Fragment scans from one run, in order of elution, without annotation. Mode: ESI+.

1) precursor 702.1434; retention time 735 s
strong (>30%): 117.0854 226.9467 233.1677 430.9128 447.2887 460.2939 679.4553 702.1431
medium (5-30%): 175.1302 186.1213 197.1152 273.1755 365.1324 376.2344 389.2495 431.2790 433.2691 438.2899 505.3371 607.4011 621.4162 665.4432

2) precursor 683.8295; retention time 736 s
strong (>30%): 117.0864 175.1298 233.1721 337.1050 338.1051 365.1333 366.1382 505.3300 621.4173 679.4589
medium (5-30%): 186.1218 215.1441 273.1846 291.2166 367.1374 389.2495 390.2513 438.7826 447.2918 467.8045 563.3813 680.4669

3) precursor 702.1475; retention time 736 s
strong (>30%): 115.0695 117.0870 175.1304 226.9494 233.1756 433.2790 702.1465
medium (5-30%): 157.1187 186.1200 313.1928 402.7527 430.9123 431.2711 434.2855 447.2901 467.3006 505.3300 518.3428 563.3704 621.4126 665.4396 679.4520

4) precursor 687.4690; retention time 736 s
strong (>30%): 117.0863 157.1187 175.1325 233.1730 273.1864 389.2479 409.2661 447.2903 467.3031 487.3340 496.3317 505.3342 525.3505 563.3803 621.4228 622.4134 679.4642 687.4642
medium (5-30%): 197.1147 244.1629 291.2146 438.2882

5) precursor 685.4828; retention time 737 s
strong (>30%): 115.0733 117.0867 157.1169 175.1306 186.1203 233.1722 273.1854 291.2108 389.2492 390.2557 409.2649 438.2832 438.7866 447.2895 448.2937 505.3374 563.3796 621.4147 679.4606
medium (5-30%): 215.1403 244.1604 506.3367

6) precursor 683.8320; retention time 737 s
strong (>30%): 117.0879 175.1291 233.1751 337.1025 338.1077 365.1348 366.1376 389.2514 447.2936 679.4587
medium (5-30%): 115.0710 186.1223 215.1405 244.1657 273.1871 367.1451 438.2872 467.3081 505.3348 525.3477 563.3784 621.4245

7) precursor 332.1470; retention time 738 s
strong (>30%): 105.0304 149.0551
medium (5-30%): 150.0609
weak (<5%): 105.0659 106.0320 150.8961 223.0910 240.2629 245.0750 279.8109

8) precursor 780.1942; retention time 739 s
strong (>30%): 117.0858 157.1199 175.1281 186.1197 233.1697 777.8707 778.2128 780.1948
medium (5-30%): 115.0721 133.0821 235.1527 273.1924 293.1958 377.2119 447.2949 487.3194 555.3553 563.3691 606.3947 621.4199 679.4638 737.5025

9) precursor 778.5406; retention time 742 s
strong (>30%): 117.0877 157.1184 175.1298 233.1719
medium (5-30%): 99.0769 115.0708 215.1588 226.9488 244.1659 291.2097 435.2509 447.2908 449.2693 493.3035 505.3349 563.3710 607.3939 621.4148 679.4666 709.5227 725.4584 778.5425

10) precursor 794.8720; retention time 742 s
strong (>30%): 117.0871 157.1180 158.1265 175.1312 177.1386 215.1491 233.1705 234.1711 235.1828 305.8678 769.4879 792.8859 794.8661
medium (5-30%): 186.1212 247.8248 389.2469 478.3270 496.3291 563.3766 570.3683 570.8680 595.3698

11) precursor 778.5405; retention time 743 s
strong (>30%): 117.0873 133.0845 157.1184 159.1361 175.1283 215.1419 233.1726 621.4194 737.5001 778.5363
medium (5-30%): 99.0765 177.1135 186.1191 191.1303 234.1734 237.1597 291.2156 505.3251 525.3418 547.3517 668.4156 679.4765

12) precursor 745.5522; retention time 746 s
strong (>30%): 117.0865 157.1194 175.1275 226.9513 233.1709 291.2140
medium (5-30%): 108.0819 115.0722 133.0818 215.1623 337.1046 362.9238 365.2528 447.3088 521.3274 549.3443 563.3835 621.4169 637.4129 679.4587 693.4574 695.4454

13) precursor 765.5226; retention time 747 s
strong (>30%): 115.0716 117.0863 157.1181 175.1280 186.1204 197.1137 233.1734 235.1593 381.2390 389.2534 409.2680 447.2919 468.3022 582.3912 679.4622 681.4418 737.5009 763.5327 765.5177
medium (5-30%): 388.2576 762.5484 763.8599

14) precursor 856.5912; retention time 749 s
strong (>30%): 117.0867 175.1304 233.1716
medium (5-30%): 115.0715 145.0788 157.1183 158.1246 173.1110 177.1066 215.1602 224.1712 235.1600 239.1451 252.1740 316.1868 372.2458 428.2946 527.3228 593.3832 723.5304 854.2725 856.5906

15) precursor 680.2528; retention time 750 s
strong (>30%): 337.1022 365.1337
medium (5-30%): 338.1057 366.1360 367.1423 447.2902
weak (<5%): 117.0859 157.1189 175.1307 233.1710 243.0985 339.1087 389.2522 505.3318 563.3744 621.4166

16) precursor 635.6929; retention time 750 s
strong (>30%): 226.9477 362.9229 365.1235
medium (5-30%): 117.0871 175.0955 175.1292 215.1549 234.0311 291.2149 293.1612 337.1024 418.2685 424.2745 430.9112 446.2871 447.2895 490.3090 569.3706 569.8782 616.6629 623.4474 632.5111

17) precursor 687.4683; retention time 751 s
strong (>30%): 117.0869 175.1293 186.1195 233.1700 331.2077 389.2484 409.2617 438.2823 438.7878 447.2929 467.3123 505.3347 563.3724 621.4183 679.4609 685.4327 687.4692
medium (5-30%): 157.1196 215.1420 273.1834 291.2140 496.3264

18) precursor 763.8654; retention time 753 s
strong (>30%): 99.0758 117.0873 157.1193 175.1304 186.1190 215.1438 233.1712 244.1606 291.2150 389.2520 447.2874 563.3743 679.4647 737.4990
medium (5-30%): 235.1607 391.2245 449.2698 467.3079 505.3374 526.3401 621.4144 739.4868

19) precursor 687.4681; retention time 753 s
strong (>30%): 685.4329 687.4677
medium (5-30%): 117.0875 175.1301 186.1197 215.1418 233.1730 244.1630 380.2450 389.2485 409.2668 438.2879 445.2737 447.2907 467.3011 496.3253 505.3313 563.3781 621.4167 622.4220 679.4602 680.4615

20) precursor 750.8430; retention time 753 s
strong (>30%): 115.0714 117.0881 157.1213 175.1281 197.1126 233.1721 273.1830 389.2458 447.2888 504.3409 505.3380 563.3761 579.3582 748.8528 750.8404
medium (5-30%): 108.0815 215.1453 405.2455 463.2846 475.3053 679.4559 748.5388

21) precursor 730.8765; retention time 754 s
strong (>30%): 115.0687 117.0882 175.1299 233.1718 447.2943 477.3036 593.3906
medium (5-30%): 157.1198 173.1133 291.2149 349.2503 409.2617 453.2846 505.3426 535.3405 540.3460 550.3635 563.3734 619.4045 651.4211 679.4630 686.4543

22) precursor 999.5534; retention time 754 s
strong (>30%): 337.1034
medium (5-30%): 338.1050 513.3900 557.4192 685.4337 686.4395
weak (<5%): 117.0861 337.1561 339.1112 439.3900 514.4008

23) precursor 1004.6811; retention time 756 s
strong (>30%): 337.1027 338.1066 1001.7021 1002.7054 1004.6833
medium (5-30%): 157.1181 175.1329 233.1671 273.1069 311.1648 339.1072 513.3938 514.3932 557.4450 558.4188 686.4409 948.5722 1002.2060
weak (<5%): 337.1827 509.3608 595.8993 1001.5688

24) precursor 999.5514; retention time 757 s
strong (>30%): 337.1022
medium (5-30%): 338.1064 513.3882 557.4133 558.4176 685.4353 686.4322
weak (<5%): 149.0907 177.1115 226.9560 249.1112 282.1924 293.1380 345.7531 439.3940 514.3970

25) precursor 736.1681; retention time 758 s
strong (>30%): 115.0717 117.0885 157.1196 175.1292 186.1233 226.9492 233.1692 389.2487 419.2610 651.4342 736.1715
medium (5-30%): 195.1465 216.9199 244.1628 362.9151 424.2730 453.2796 482.3134 511.3306 535.3435 563.3695 621.4180

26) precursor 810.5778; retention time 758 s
strong (>30%): 117.0859 157.1196 175.1285 226.9475 233.1728 291.2192
medium (5-30%): 108.0803 115.0739 159.1339 234.1756 244.1607 297.1906 389.2519 419.2654 447.3031 461.2903 579.3591 621.4121 651.4266 781.5315 795.5570 808.5587

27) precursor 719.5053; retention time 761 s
strong (>30%): 115.0703 157.1199 175.1268 233.1735 337.1037 505.3322
medium (5-30%): 117.0843 177.1081 186.1246 215.1407 226.9495 234.1804 244.1676 291.2207 433.2789 489.3271 491.3123 525.3402 561.3644 563.3658 621.4218 719.4985

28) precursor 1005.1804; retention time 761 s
strong (>30%): 337.1091 513.3945 557.4146 1001.6992 1002.2010 1002.7068 1003.2017 1005.1832
medium (5-30%): 174.1561 253.1732 286.7063 293.1377 362.9161 430.9100 434.3095 466.2996 514.4006 515.3945 558.4277 585.8552 601.4405 948.6344

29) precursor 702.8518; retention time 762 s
strong (>30%): 365.1339
medium (5-30%): 117.0858 157.1165 158.9588 175.1332 215.1444 215.1594 226.9489 231.1571 233.1718 273.1977 337.1009 362.9236 389.2511 430.9153 438.2876 505.3350 514.3766 518.3309 564.3798 621.4232 679.4735

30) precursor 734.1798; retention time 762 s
strong (>30%): 115.0705 117.0861 157.1204 175.1297 186.1203 226.9497 233.1712 361.2198 419.2586 424.2699 433.2733 447.2919 477.2972 505.3412 525.8483 621.4160
medium (5-30%): 255.1560 349.2566 438.2878 535.3438 563.3724 593.3810

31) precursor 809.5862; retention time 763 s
strong (>30%): 115.0704 117.0866 175.1317 233.1720
medium (5-30%): 99.0776 133.0803 137.1055 157.1189 176.1307 191.1224 215.1625 255.1607 277.1735 291.2193 337.1011 366.7231 419.2690 498.3678 506.3288 563.3841 679.4610 767.4987

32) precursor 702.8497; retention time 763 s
strong (>30%): 226.9479 365.1347
medium (5-30%): 99.0745 101.0912 117.0866 118.0891 135.0953 159.1398 163.0692 175.1285 215.1571 233.1698 235.1551 298.9709 362.9270 430.9140 438.2852 445.2345 447.2845 496.3221 505.3257 563.3724

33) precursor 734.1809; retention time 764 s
strong (>30%): 99.0742 115.0697 117.0872 175.1301 226.9477 233.1732 291.2139 349.2599 447.3023 453.2910 477.3040 505.3371 535.3449 563.3773 651.4290
medium (5-30%): 157.1184 231.1559 244.1635 361.2216 409.2664 482.3135 511.8366

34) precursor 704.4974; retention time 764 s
strong (>30%): 365.1332
medium (5-30%): 115.0711 117.0881 226.9482 233.1715 366.1368 389.2507 430.9118 447.2995
weak (<5%): 87.0371 99.0778 175.1284 215.1665 251.1946 331.1974 337.1005 362.9303 380.2371 505.3298 621.4222 663.4463 679.4549

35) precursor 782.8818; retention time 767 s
strong (>30%): 99.0741 115.0697 117.0867 157.1189 175.1293 233.1746 244.1591 389.2524 447.2987 679.4617
medium (5-30%): 87.0394 186.1233 215.1592 255.1500 291.2085 314.1954 349.2568 445.2304 467.8067 507.3031 563.3746 779.8394

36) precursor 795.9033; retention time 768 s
strong (>30%): 115.0697 117.0867 157.1181 175.1273 233.1712 291.2151
medium (5-30%): 99.0760 133.0803 159.1320 197.1140 215.1660 244.1577 263.1874 273.1898 302.2047 365.1363 398.2734 483.3464 505.3332 519.3530 607.3988 621.4460

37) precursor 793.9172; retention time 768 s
strong (>30%): 117.0868 157.1197 175.1291 233.1712 291.2126
medium (5-30%): 99.0758 115.0720 116.0728 137.1024 159.1370 226.9484 244.1660 273.1951 349.2583 407.2993 433.2726 467.3098 491.3185 665.4423 679.4583 709.4817 723.4965

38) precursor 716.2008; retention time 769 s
strong (>30%): 115.0712 117.0850 175.1284 215.1447 233.1745 505.3283 679.4478
medium (5-30%): 157.1157 158.9570 291.2205 292.2191 371.2317 375.2332 407.3040 433.2776 437.2707 447.2949 448.2997 491.3141 563.3669 607.4011 621.4218

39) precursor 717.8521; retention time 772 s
strong (>30%): 115.0721 117.0864 157.1167 175.1300 233.1713 563.3752
medium (5-30%): 186.1195 215.1404 389.2440 409.2645 431.2817 433.2744 438.2828 447.3006 489.3163 491.3196 505.3362 549.3550 607.3997 621.4171 665.4357 679.4629

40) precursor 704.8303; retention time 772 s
strong (>30%): 365.1337
medium (5-30%): 117.0861 175.1303 186.1207 215.1378 226.9477 233.1730 273.1852 362.9231 366.1386 438.2880 447.2886 467.3076 505.3355 563.3706 621.4184 679.4598
weak (<5%): 157.1171 291.2128 302.2052 389.2555 525.3577

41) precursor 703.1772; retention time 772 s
strong (>30%): 117.0878 157.1182 175.1290 233.1694 365.1335
medium (5-30%): 115.0707 137.1019 215.1469 226.9459 244.1612 291.2157 362.9243 389.2496 409.2672 430.9113 438.2811 447.2912 505.3367 563.3750 621.4146 679.4648 680.4652

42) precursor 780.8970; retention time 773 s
strong (>30%): 117.0868 175.1291 176.1322 186.1228 233.1719 291.2132 505.3289 621.4188 679.4602
medium (5-30%): 99.0759 115.0700 157.1196 159.1337 215.1586 247.8328 273.1844 302.2026 349.2589 390.2542 438.2957 447.2920 737.5070

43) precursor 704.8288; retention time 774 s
strong (>30%): 365.1346
medium (5-30%): 115.0715 117.0867 157.1185 175.1292 186.1191 233.1701 234.1753 244.1645 273.1848 291.2129 362.9208 366.1377 389.2492 438.2854 447.2905 467.3063 505.3308 563.3735 621.4161 679.4647
weak (<5%): 525.3450

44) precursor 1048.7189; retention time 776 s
strong (>30%): 1045.7463 1046.7340 1048.7201
medium (5-30%): 99.0776 159.1368 175.1275 217.1850 262.2003 291.2181 302.2131 313.2005 360.2477 407.2950 447.2812 557.4526 621.4209 737.5155 809.7550 862.9241 1045.2511 1046.2500 1047.2144

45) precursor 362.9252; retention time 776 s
strong (>30%): 105.0292 163.0710
medium (5-30%): 77.0328 90.9701 105.0663 164.0784 226.9499
weak (<5%): 91.0478 107.0320 158.9566 226.9870 243.1003 361.1754

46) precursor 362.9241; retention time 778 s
strong (>30%): 105.0288 163.0709
medium (5-30%): 90.9726 106.0348 158.9610 164.0770 180.9796 226.9528 243.0933 361.2078
weak (<5%): 165.0797 171.1177 213.0158 229.1266 297.0015 321.0483

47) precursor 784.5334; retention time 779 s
strong (>30%): 115.0715 117.0870 157.1227 175.1290 186.1217 233.1717 273.1929 291.2115 380.2404 410.2516 445.2330 447.2901 496.3264 679.4602 737.4977 738.4996 784.5290
medium (5-30%): 99.0770 215.1406 274.1789 621.4196 622.4338

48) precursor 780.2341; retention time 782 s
strong (>30%): 115.0708 117.0862 157.1175 175.1291 186.1201 233.1721 291.2132 447.2927 496.3284 679.4578 737.5056
medium (5-30%): 99.0770 206.1392 235.1538 244.1647 273.1816 302.2026 331.2312 389.2473 407.2931 467.3038 621.4205

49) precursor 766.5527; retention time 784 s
strong (>30%): 99.0743 115.0723 117.0871 157.1195 175.1298 233.1735 273.1840
medium (5-30%): 133.0851 159.1346 234.1730 291.2094 302.2011 362.9277 409.2646 419.2596 424.2609 453.7824 504.3210 533.3527 549.3650 651.4321 753.5068

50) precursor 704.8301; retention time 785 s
strong (>30%): 365.1340
medium (5-30%): 117.0859 157.1190 175.1303 186.1205 215.1406 226.9489 233.1717 244.1630 273.1848 291.2127 366.1390 380.2434 389.2480 409.2657 438.2868 447.2912 496.8285 505.3339 563.3768 621.4180 679.4593

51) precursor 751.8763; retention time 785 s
strong (>30%): 117.0878 157.1183 226.9490 233.1706 259.1655 749.5607
medium (5-30%): 87.0373 99.0754 118.0922 175.1310 176.1375 215.1351 234.1751 255.1496 349.2541 380.2342 395.7562 477.3019 505.3347 651.4250 679.4818 738.5131

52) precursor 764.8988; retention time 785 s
strong (>30%): 115.0723 117.0878 157.1177 175.1300 176.1331 226.9470 233.1720
medium (5-30%): 101.0895 159.1326 186.1224 197.1136 215.1543 337.1007 349.2567 359.2077 407.3058 447.2955 521.3333 524.3327 679.4597 695.4494 737.5021

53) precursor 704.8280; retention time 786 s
strong (>30%): 365.1342
medium (5-30%): 115.0702 117.0859 157.1183 175.1294 186.1193 215.1399 233.1720 244.1614 273.1855 291.2126 302.2046 366.1374 380.2442 389.2493 438.2894 447.2911 448.2921 505.3324 563.3730 621.4127 679.4569

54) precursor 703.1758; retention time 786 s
strong (>30%): 117.0864 157.1182 175.1285 186.1221 215.1447 233.1716 291.2137 365.1326 389.2470 447.2918 505.3277 563.3735 621.4166 679.4597
medium (5-30%): 99.0755 273.1917 380.2415 409.2609 409.7672 438.7876 506.3400 622.4168

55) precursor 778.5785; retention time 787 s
strong (>30%): 115.0717 117.0853 157.1183 175.1293 233.1727
medium (5-30%): 133.0834 137.1019 191.1216 197.1115 226.9482 234.1764 273.1891 291.2134 447.2889 449.2680 505.3334 525.3513 563.3738 621.4185 674.5021 679.4429 737.5096

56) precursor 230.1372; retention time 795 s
strong (>30%): 107.0574 124.0824 148.0875 149.0777 230.1360
medium (5-30%): 94.0635 106.0501 122.0748 125.1016 126.0842 130.0617 140.0524 142.0569 150.0773 160.0869 172.0817 173.0759 189.0737 189.1126 189.1559 203.1223 213.1139

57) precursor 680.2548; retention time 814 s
strong (>30%): 337.1009 365.1337
medium (5-30%): 338.1098 366.1397
weak (<5%): 243.0930 367.1424

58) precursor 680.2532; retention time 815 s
strong (>30%): 337.1018 365.1339
medium (5-30%): 338.1055 366.1349

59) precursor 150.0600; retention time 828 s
strong (>30%): 105.0286
medium (5-30%): 77.0342 106.0312 106.0668 124.0705 134.0932 135.0998 136.1037

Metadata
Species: Mus musculus
MS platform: maXis
Sample: strain: C57BL/6NHsd; material: feces
Project: Letrozole Treated Mice Fecal Metabolome
Accession: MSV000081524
